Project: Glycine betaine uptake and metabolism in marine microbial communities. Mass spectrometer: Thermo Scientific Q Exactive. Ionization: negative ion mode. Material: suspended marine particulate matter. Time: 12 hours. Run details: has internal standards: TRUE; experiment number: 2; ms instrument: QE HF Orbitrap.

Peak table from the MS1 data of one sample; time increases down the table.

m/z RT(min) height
131.0352 18.44 5.5e5
122.0348 18.44 5.4e5
157.0510 18.44 5.2e5
150.0663 18.44 5.0e5
105.0446 18.44 5.0e5
118.0399 18.44 5.0e5
171.0667 18.44 5.0e5
107.0239 18.44 4.9e5
162.0665 18.44 4.3e5
159.0668 18.44 4.3e5
133.0508 18.44 4.2e5
186.0778 18.44 3.7e5
175.0617 18.44 3.6e5
187.0619 18.44 3.6e5
138.0662 18.44 3.0e5
216.0886 18.44 2.3e5
116.0243 18.44 2.2e5
166.0613 18.44 2.0e5
150.0299 18.44 2.0e5
67.0289 18.44 2.0e5
96.0555 18.44 1.5e5
184.0621 18.44 1.5e5
94.0286 18.44 1.3e5
185.0824 18.44 1.3e5
188.0571 18.44 1.3e5
148.0506 18.46 9.5e5
92.0242 18.46 8.0e5
66.0085 18.46 6.6e5
163.0616 18.46 6.6e5
82.0398 18.46 6.2e5
60.8695 18.46 6.2e5
108.0191 18.46 4.4e5
95.0239 18.46 4.1e5
124.0505 18.46 3.5e5
149.0458 18.46 3.4e5
125.0346 18.46 3.2e5
90.0085 18.46 3.1e5
121.0396 18.46 3.0e5
93.0082 18.46 3.0e5
111.0188 18.46 2.5e5
178.0615 18.46 1.4e5
203.9283 18.46 1.0e5
203.0933 18.46 9.1e4
166.0535 18.47 1.3e5
190.9743 18.47 1.1e5
61.0269 18.49 2.8e5
60.9666 18.51 9.3e5
61.0020 18.51 5.2e5
61.0042 18.54 2.0e5
60.9571 18.54 1.8e5
60.9829 18.55 1.0e6
96.0079 18.55 1.0e5
110.0430 18.55 9.7e4
138.0187 18.57 1.2e5
122.0349 18.58 8.1e5
131.0353 18.58 7.9e5
163.0616 18.58 7.9e5
134.0349 18.58 7.6e5
118.0399 18.58 5.5e5
157.0511 18.58 5.0e5
65.9972 18.58 3.1e5
173.0824 18.58 2.6e5
133.0396 18.58 2.3e5
119.0239 18.58 2.1e5
227.8983 18.58 2.0e5
139.0503 18.58 1.8e5
228.0887 18.58 1.4e5
113.0345 18.58 1.1e5
193.0724 18.58 1.1e5
175.0618 18.60 4.2e5
124.0505 18.60 3.2e5
249.9701 18.60 1.7e5
164.0458 18.60 1.2e5
112.9980 18.60 1.0e5
244.9033 18.62 1.1e5
80.9155 18.62 8.9e4
213.0730 18.65 1.5e5
338.8960 18.65 8.2e4
61.0268 18.66 2.8e5
84.0079 18.68 1.2e5
232.9238 18.68 1.1e5
173.0824 18.70 1.7e5
118.0399 18.73 4.2e5
144.0557 18.73 2.1e5
184.0622 18.73 1.5e5
262.9073 18.73 9.0e4
145.0510 18.74 6.8e5
173.0460 18.74 1.5e5
162.9592 18.74 9.6e4
193.0723 18.74 8.9e4
123.9009 18.76 1.1e5
164.0456 18.77 1.3e5
61.0173 18.80 5.4e5
210.0780 18.80 1.1e5
140.0455 18.80 1.0e5
256.9465 18.80 9.9e4
141.0003 18.80 8.5e4
60.9818 18.82 1.1e6
227.8929 18.82 1.3e5
60.8695 18.84 5.2e5
304.9204 18.84 1.1e5
256.8903 18.85 1.0e5
134.0713 18.85 8.0e4
214.9333 18.87 1.2e5
190.9741 18.87 8.0e4
105.9347 18.88 1.2e5
63.9994 18.90 1.6e5
138.0186 18.90 1.1e5
185.0824 18.90 1.1e5
61.0268 18.92 2.4e5
60.9572 18.92 2.1e5
253.9024 18.92 1.3e5
173.1037 18.92 1.0e5
236.9145 18.95 9.0e4
60.8695 18.96 7.1e5
146.0714 18.96 1.4e5
68.0129 18.98 7.7e5
136.0506 18.98 6.3e5
92.0242 18.98 6.3e5
122.0348 18.98 6.2e5
134.0349 18.98 5.7e5
108.0191 18.98 3.4e5
189.0775 18.98 2.9e5
65.9971 18.98 2.7e5
165.0773 18.98 1.7e5
193.0724 18.98 1.3e5
135.0553 18.98 1.3e5
108.0384 18.98 1.3e5
150.0299 18.98 1.3e5
210.0780 18.98 1.3e5
138.0297 18.98 1.2e5
94.0286 18.98 9.8e4
205.0728 18.98 9.5e4
256.9109 18.99 2.4e5
96.0079 18.99 1.5e5
164.0456 18.99 1.4e5
60.9831 19.01 1.0e6
227.8963 19.01 1.9e5
304.9204 19.03 1.1e5
230.9671 19.03 8.8e4
152.0456 19.04 1.7e5
285.9066 19.04 1.1e5
127.0502 19.04 1.0e5
80.0105 19.04 9.8e4
105.0446 19.06 4.7e5
118.0400 19.06 4.3e5
171.0668 19.06 4.0e5
116.0243 19.06 1.8e5
101.0344 19.06 1.2e5
112.9980 19.06 1.0e5
90.0085 19.07 3.8e5
61.0040 19.07 2.1e5
339.9043 19.07 1.8e5
61.0096 19.07 1.3e5
203.9284 19.07 1.3e5
257.4116 19.09 8.1e4
131.0353 19.10 6.5e5
133.0397 19.10 2.2e5
216.0887 19.10 1.7e5
171.1382 19.10 1.4e5
88.0028 19.10 1.3e5
201.0776 19.10 1.3e5
123.0189 19.10 1.1e5
148.0506 19.12 7.9e5
130.0400 19.12 4.8e5
186.0778 19.12 4.1e5
124.0505 19.12 3.0e5
160.0507 19.12 2.9e5
173.0460 19.12 2.4e5
166.0614 19.12 2.1e5
161.0460 19.12 1.9e5
100.0392 19.12 1.6e5
184.0621 19.12 1.4e5
134.9809 19.12 9.6e4
204.0886 19.12 9.4e4
166.0536 19.14 1.1e5
61.0014 19.17 9.5e5
61.0268 19.17 2.5e5
80.0105 19.17 1.5e5
96.9686 19.17 1.5e5
138.0187 19.17 1.1e5
222.9296 19.18 9.8e4
123.0551 19.21 3.5e5
247.9120 19.23 1.1e5
133.9840 19.25 1.0e5
96.0079 19.26 1.5e5
165.0774 19.26 9.6e4
245.9139 19.28 1.0e5
216.0887 19.29 1.6e5
76.9687 19.29 1.2e5
60.8695 19.31 6.9e5
123.0188 19.31 1.3e5
304.9204 19.32 9.7e4
60.9785 19.34 2.3e5
63.9994 19.34 1.5e5
61.0044 19.36 4.9e5
315.8836 19.36 1.1e5
61.0165 19.37 9.7e5
72.0079 19.37 1.4e5
161.0459 19.37 9.9e4
